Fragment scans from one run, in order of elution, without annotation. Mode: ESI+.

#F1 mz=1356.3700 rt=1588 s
281.160   23
282.116   14
283.023   20
327.011   24
341.040   34
343.065   26
344.128   17
355.060   38
356.100   69
357.053   66
358.054   34
359.100   35
429.110   40
430.070   63
431.046   100
432.110   47
433.021   38
504.168   18
505.120   53
506.074   24
507.107   25
508.147   14

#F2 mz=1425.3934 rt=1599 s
147.066   16
149.045   92
207.033   29
221.085   100
222.085   15
225.044   93
226.043   16
239.095   37
266.999   27
281.052   89
282.052   22
285.010   50
299.063   79
300.062   18
341.019   76
342.019   14
344.978   31
355.071   58
356.071   16
359.029   76
400.986   21
415.037   20

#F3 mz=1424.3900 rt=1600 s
325.060   13
327.001   7
341.099   28
355.071   65
359.096   9
369.212   5
415.138   9
429.057   100
503.101   45
577.176   4

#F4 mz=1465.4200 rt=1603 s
1178.317   100
1320.233   12
1322.898   13
1329.144   33
1339.649   27
1363.604   24
1367.856   38
1388.641   21
1406.191   80
1408.939   9
1415.852   33
1429.811   18
1451.114   21

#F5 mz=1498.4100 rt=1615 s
325.100   25
327.062   11
341.160   15
341.838   5
355.169   89
359.151   11
369.290   5
415.046   10
429.127   100
503.259   49
577.197   7
687.492   4
873.300   5
1234.257   4
1243.127   5
1258.665   4
1440.979   6
1450.227   6
1463.465   5
1464.955   32
1481.299   18

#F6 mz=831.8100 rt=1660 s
523.524   10
524.558   36
525.525   33
549.586   13
570.690   24
571.616   83
572.608   100
575.567   37
577.595   10
603.640   10
813.877   9
814.906   12

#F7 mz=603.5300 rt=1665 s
135.161   16
149.141   13
163.181   12
245.275   14
246.265   11
247.290   22
263.290   30
264.291   26
265.273   100
266.264   29
319.322   42
320.312   49
321.310   26
338.276   8
339.309   28
340.323   15
510.505   15
528.546   37
529.537   22
546.567   42
547.544   14
584.586   12

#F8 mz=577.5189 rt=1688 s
121.135   4
123.130   6
135.115   11
137.120   7
149.146   7
151.126   7
163.163   5
165.162   8
239.227   49
247.278   22
265.263   100
313.286   20
321.282   18
503.501   11

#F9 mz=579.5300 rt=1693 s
136.167   6
139.180   4
149.191   10
150.190   5
239.304   56
240.277   41
247.313   23
248.285   21
265.305   100
266.271   97
267.281   9
313.334   16
314.323   20
321.308   15
322.336   19
323.379   4
504.527   18
522.579   4

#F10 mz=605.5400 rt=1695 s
248.310   28
266.319   100
267.315   17
268.288   3
319.341   10
320.368   12
321.356   25
322.362   23
323.367   5
339.394   24
340.396   31
341.391   12
342.396   5
512.595   6
529.577   3
530.600   38
531.637   10
548.618   9
586.649   3

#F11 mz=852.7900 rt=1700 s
550.554   6
551.547   28
552.568   67
553.543   72
577.600   22
578.604   88
579.578   100
580.536   6
581.561   6
835.861   14

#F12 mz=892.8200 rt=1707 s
577.625   7
578.602   14
579.619   11
590.675   7
591.698   38
592.640   100
593.605   80
594.625   4
603.644   17
604.654   48
605.613   40
606.622   5
607.633   6
617.659   4
618.655   14
619.645   15
875.035   10
875.935   23

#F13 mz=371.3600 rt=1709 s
135.115   28
147.129   28
149.145   29
161.172   34
162.163   31
175.189   26
176.153   26
190.176   27
203.196   25
204.193   33
215.156   29
216.176   42
230.231   32
234.235   31
243.226   46
244.230   100
258.220   57
259.274   32
260.266   63
274.252   51
288.271   55
371.360   37

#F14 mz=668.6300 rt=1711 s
283.322   25
311.355   28
369.363   42
370.386   100
371.432   74
650.761   18
651.741   12

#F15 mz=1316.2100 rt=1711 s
621.056   20
893.928   30
976.666   28
1023.673   15
1033.915   16
1153.838   25
1157.851   13
1172.021   12
1174.178   23
1185.279   51
1226.919   60
1256.150   64
1259.054   17
1266.944   51
1277.781   22
1278.969   65
1281.233   20
1286.798   10
1297.441   57
1298.224   100
1299.232   53
1301.623   27

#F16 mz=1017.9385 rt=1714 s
369.387   100
493.542   8
565.553   7
647.707   26
649.709   57
729.781   4
737.890   4

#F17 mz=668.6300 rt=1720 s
283.295   50
311.314   59
312.370   4
369.378   42
370.393   100
371.371   74
650.680   35
651.780   11

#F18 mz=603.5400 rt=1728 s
135.096   10
149.131   8
151.165   4
163.148   6
165.199   4
247.264   25
263.272   6
265.261   100
319.286   10
321.289   20
339.298   30
341.275   6
529.477   20
547.527   4

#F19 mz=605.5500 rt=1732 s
135.078   2
137.168   1
149.120   2
151.106   2
163.128   1
165.183   1
247.252   5
249.241   2
263.268   1
265.234   19
266.259   2
267.224   7
293.259   1
320.300   1
321.278   5
323.240   1
339.282   1
341.299   6
530.509   1
531.508   3
549.650   1
605.546   100

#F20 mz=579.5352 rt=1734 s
123.111   2
125.110   1
137.088   2
139.164   1
151.188   1
165.156   1
221.223   1
239.224   13
240.218   1
247.284   1
248.254   1
249.246   2
265.270   2
266.270   3
267.253   9
297.362   1
313.255   1
314.377   1
504.739   1
561.540   1
579.543   100

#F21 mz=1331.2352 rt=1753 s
410.233   20
429.285   30
577.509   21
625.570   21
673.792   100
680.852   31
702.766   23
830.613   47
925.110   27
1046.123   19
1052.130   22
1083.315   19
1186.321   19
1227.218   31
1229.330   19
1235.473   19
1245.585   24
1273.314   24
1279.414   59
1280.332   24
1296.060   36
1299.114   25

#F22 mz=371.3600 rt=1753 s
202.248   20
203.253   28
206.260   20
215.256   29
216.245   44
218.243   19
220.261   24
229.264   19
230.269   36
234.293   32
243.285   50
244.257   100
246.275   19
248.310   25
257.286   26
258.282   66
259.307   31
260.299   65
274.315   51
286.310   20
288.305   54
314.335   26

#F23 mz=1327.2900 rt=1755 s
531.053   42
534.335   17
687.521   23
690.881   66
885.700   36
944.084   33
947.633   25
1054.129   63
1131.033   13
1188.491   28
1203.124   16
1230.469   31
1267.293   71
1268.168   64
1278.992   50
1280.280   26
1281.054   44
1282.890   100
1292.968   45
1297.465   47
1308.719   72
1309.367   17

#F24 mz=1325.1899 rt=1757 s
326.361   20
673.821   100
674.631   95
747.527   15
793.860   5
833.023   14
974.555   13
981.469   8
985.645   10
1027.651   10
1064.879   17
1068.957   25
1069.926   13
1173.982   13
1207.191   31
1264.227   16
1267.415   8
1268.901   6
1288.304   9
1306.679   22
1309.089   39
1312.813   12

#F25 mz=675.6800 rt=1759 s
135.117   3
147.117   5
161.133   6
175.149   3
305.246   90
306.249   100
307.252   28
369.352   11
370.356   22
371.360   10

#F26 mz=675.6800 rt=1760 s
305.264   91
306.267   100
307.284   26
370.349   5

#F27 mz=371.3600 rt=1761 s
136.124   31
147.129   34
148.119   30
161.161   36
162.173   40
163.186   29
176.160   35
190.188   31
204.156   42
215.178   30
216.188   48
230.194   35
234.235   37
243.234   45
244.232   100
245.224   40
258.202   63
259.246   42
260.276   60
274.261   47
288.275   49
371.355   39

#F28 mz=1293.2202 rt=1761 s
291.113   26
688.621   23
763.543   23
982.839   23
1011.034   21
1039.187   22
1041.978   100
1058.696   21
1060.968   41
1094.207   27
1141.943   21
1160.197   34
1164.217   26
1177.211   27
1231.286   38
1232.568   23
1234.434   24
1250.105   48
1251.133   55
1259.266   32
1267.105   24
1279.880   24

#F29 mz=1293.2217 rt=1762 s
487.424   5
956.507   7
963.580   7
1005.816   5
1023.545   5
1039.981   18
1041.867   10
1057.925   7
1082.192   7
1083.129   6
1083.962   10
1150.365   10
1194.291   6
1233.189   10
1235.182   6
1238.270   12
1239.131   8
1240.033   7
1257.586   13
1274.755   26
1275.442   34
1293.226   100

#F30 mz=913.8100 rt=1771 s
599.596   5
600.607   9
605.659   4
606.653   10
607.680   3
608.675   5
627.702   48
628.674   100
629.631   30
630.611   48
631.581   4
655.639   5
656.671   13

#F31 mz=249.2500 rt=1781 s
118.143   27
132.133   100
231.175   10

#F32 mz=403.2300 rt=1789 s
283.291   100
284.292   26
329.147   18
343.040   3
384.255   4
385.277   8

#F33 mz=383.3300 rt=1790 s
123.115   3
157.171   4
163.141   3
229.188   3
239.238   4
247.223   5
253.084   8
257.264   2
267.120   3
271.198   3
295.091   8
301.253   4
309.117   3
323.163   12
325.208   4
327.031   11
339.146   3
341.005   3
347.132   3
365.268   37
366.258   4
383.329   100

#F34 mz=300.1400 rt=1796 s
155.097   7
199.038   78
200.127   47
210.853   10
225.236   6
226.170   11
240.157   40
241.269   8
242.027   6
243.109   14
244.247   8
254.295   17
255.184   7
256.110   11
257.101   8
258.170   15
259.062   7
264.153   7
272.105   7
281.170   10
282.153   100
283.163   95

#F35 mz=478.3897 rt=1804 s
337.294   15
347.224   10
364.901   9
377.711   10
389.164   10
390.427   11
391.344   16
393.000   28
415.245   9
418.325   42
419.255   34
420.327   22
421.230   19
432.446   10
433.347   9
437.018   10
442.299   11
443.254   28
448.385   10
459.402   27
460.365   85
461.240   100

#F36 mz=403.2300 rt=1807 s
283.318   100
284.329   25
329.177   23
361.322   3
384.330   4
385.312   12

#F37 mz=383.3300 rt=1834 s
123.147   9
137.093   11
157.085   10
163.155   9
193.248   7
213.144   8
225.199   8
239.289   9
247.298   12
251.129   9
253.212   19
271.218   7
281.144   7
295.157   17
301.244   11
309.189   9
323.195   32
325.281   15
327.112   28
337.327   7
365.255   100
366.218   11

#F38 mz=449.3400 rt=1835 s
141.085   16
142.189   11
239.187   12
263.141   9
289.099   8
290.211   15
291.176   17
307.159   9
309.270   8
319.200   7
335.231   39
349.208   10
361.187   14
367.140   8
369.388   15
389.308   38
391.184   32
403.165   15
405.198   9
413.275   19
431.351   100
432.292   23

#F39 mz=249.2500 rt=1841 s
118.150   29
132.154   100
189.192   3
231.162   10

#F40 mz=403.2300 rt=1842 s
283.269   100
284.280   25
329.148   29
343.157   4
361.245   4
384.322   5
385.286   14

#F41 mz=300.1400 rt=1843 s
155.190   4
183.138   6
199.156   46
200.050   33
211.045   5
213.106   4
239.146   8
240.183   32
242.110   12
243.085   5
253.207   6
254.193   11
255.140   4
256.177   6
257.145   12
264.172   9
265.300   12
272.188   4
273.258   4
281.282   8
282.161   66
283.140   100

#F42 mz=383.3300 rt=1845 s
123.130   7
137.077   10
157.184   10
163.144   9
183.182   7
239.267   8
247.300   10
251.237   6
253.173   20
267.205   7
271.194   9
295.182   15
301.223   10
309.237   10
323.247   26
325.261   12
327.157   25
337.255   10
341.319   7
347.193   9
365.327   100
366.343   9

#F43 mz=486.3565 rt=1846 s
90.011   42
92.118   36
104.874   43
129.093   41
195.104   48
195.910   38
255.232   86
265.702   59
281.138   47
283.264   100
354.870   49
421.345   46
481.353   39

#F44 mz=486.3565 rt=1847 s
269.207   4
311.371   9
337.203   4
372.232   4
385.227   4
398.307   10
399.301   100
401.323   9
409.286   6
423.357   4
425.496   7
426.204   16
427.407   4
428.188   8
442.415   10
443.251   3
450.298   5
451.279   12
458.511   3
468.402   54
469.314   53
477.319   9

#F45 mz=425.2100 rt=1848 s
123.041   7
237.102   8
239.147   6
251.216   5
253.036   6
281.189   7
295.119   15
309.217   6
311.265   6
337.252   12
343.107   5
351.264   7
364.414   7
365.234   100
366.325   7
367.244   14
369.259   5
379.274   8
389.250   8
406.301   11
407.275   56
408.359   22

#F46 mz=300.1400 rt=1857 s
111.124   4
128.116   3
137.896   4
199.071   43
200.066   30
211.220   4
239.272   5
240.164   24
242.095   6
243.235   5
244.242   7
253.124   4
254.214   11
255.193   5
257.133   4
258.222   13
264.219   7
265.219   4
266.146   4
281.224   4
282.112   66
283.120   100

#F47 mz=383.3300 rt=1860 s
123.098   8
137.093   8
157.123   10
163.087   9
239.179   9
247.217   13
253.223   14
267.180   6
271.316   6
295.112   13
301.201   10
309.166   11
323.145   27
324.291   8
325.253   12
327.076   23
337.253   10
339.069   9
341.099   9
347.190   11
365.224   100
366.151   8

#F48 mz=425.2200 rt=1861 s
123.064   6
181.165   5
237.114   7
239.180   7
253.162   5
267.135   7
281.296   6
293.135   5
295.228   15
309.293   6
337.222   7
351.219   7
365.243   100
367.217   17
369.013   7
379.338   6
381.200   5
383.366   6
389.242   8
406.424   12
407.340   53
408.452   16

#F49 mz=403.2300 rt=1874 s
283.271   100
284.240   24
329.097   30
343.282   4
361.223   4
384.267   5
385.270   13
386.222   4

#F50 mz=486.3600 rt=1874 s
106.050   90
130.136   59
133.008   68
151.867   63
183.063   75
255.235   100
273.851   65
329.174   80

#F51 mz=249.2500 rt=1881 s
118.125   26
132.160   100
231.112   10

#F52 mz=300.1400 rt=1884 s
95.024   6
155.087   6
199.039   63
200.050   55
211.090   10
214.860   9
225.240   14
240.174   23
241.127   13
242.128   8
244.129   5
254.219   17
255.168   6
256.148   6
258.229   13
259.048   7
264.099   6
270.229   7
272.124   6
281.250   5
282.149   93
283.137   100

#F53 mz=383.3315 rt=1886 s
123.065   4
137.127   3
157.139   5
163.188   4
209.178   2
223.162   2
225.105   3
239.182   4
247.221   6
251.174   3
253.190   8
269.219   2
295.089   5
301.162   3
309.133   3
323.090   11
325.123   5
327.110   11
337.300   3
339.208   3
365.253   42
383.336   100

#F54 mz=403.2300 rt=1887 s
283.308   100
284.290   25
329.128   29
343.187   4
361.203   4
384.406   5
385.297   12

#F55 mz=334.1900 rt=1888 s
91.054   4
101.060   5
104.992   97
109.103   4
115.076   5
119.086   7
124.868   3
202.111   4
215.128   100
215.167   4
233.760   3
237.035   4
241.273   14
247.114   4
249.010   4
249.950   5
257.936   4
270.719   4
283.323   4
316.194   7
316.227   7
334.189   72

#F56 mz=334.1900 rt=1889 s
97.099   10
105.068   32
113.125   15
115.121   9
149.155   9
157.163   12
171.120   16
181.174   6
187.231   7
204.214   7
208.208   6
215.125   63
249.126   8
274.123   23
276.138   15
288.221   6
290.271   8
292.994   14
299.301   11
316.216   100
317.225   73
325.654   6

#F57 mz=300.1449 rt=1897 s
136.926   5
199.177   39
200.186   20
211.164   7
225.267   5
226.206   4
227.285   4
240.191   22
241.151   7
242.189   6
243.301   5
244.260   7
254.203   9
256.192   7
258.196   12
259.056   4
265.184   9
268.053   5
272.140   5
273.233   5
282.202   76
283.157   100

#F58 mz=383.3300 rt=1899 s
123.098   7
137.029   9
157.174   9
163.146   11
197.170   7
219.072   7
239.113   8
251.100   8
253.102   22
257.150   7
267.210   9
295.147   17
301.185   8
309.196   8
323.180   26
325.179   16
327.059   24
339.174   8
341.234   7
347.264   7
365.237   100
366.277   7

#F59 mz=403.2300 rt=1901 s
283.290   100
284.266   25
329.124   30
343.043   4
361.248   3
384.460   4
385.338   12
386.239   4

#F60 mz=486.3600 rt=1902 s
101.060   60
104.900   62
107.969   62
124.941   62
149.991   74
159.067   60
235.749   57
241.770   56
245.199   56
255.235   64
283.264   100
291.041   68
314.015   58
335.326   59
343.219   64
391.373   82

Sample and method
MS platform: LTQ Velos ETD
Study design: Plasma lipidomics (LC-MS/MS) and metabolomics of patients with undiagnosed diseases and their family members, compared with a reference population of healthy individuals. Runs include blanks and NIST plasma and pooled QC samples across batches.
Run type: pooled QC
Method: LC-MS/MS lipidomics, positive mode
Project: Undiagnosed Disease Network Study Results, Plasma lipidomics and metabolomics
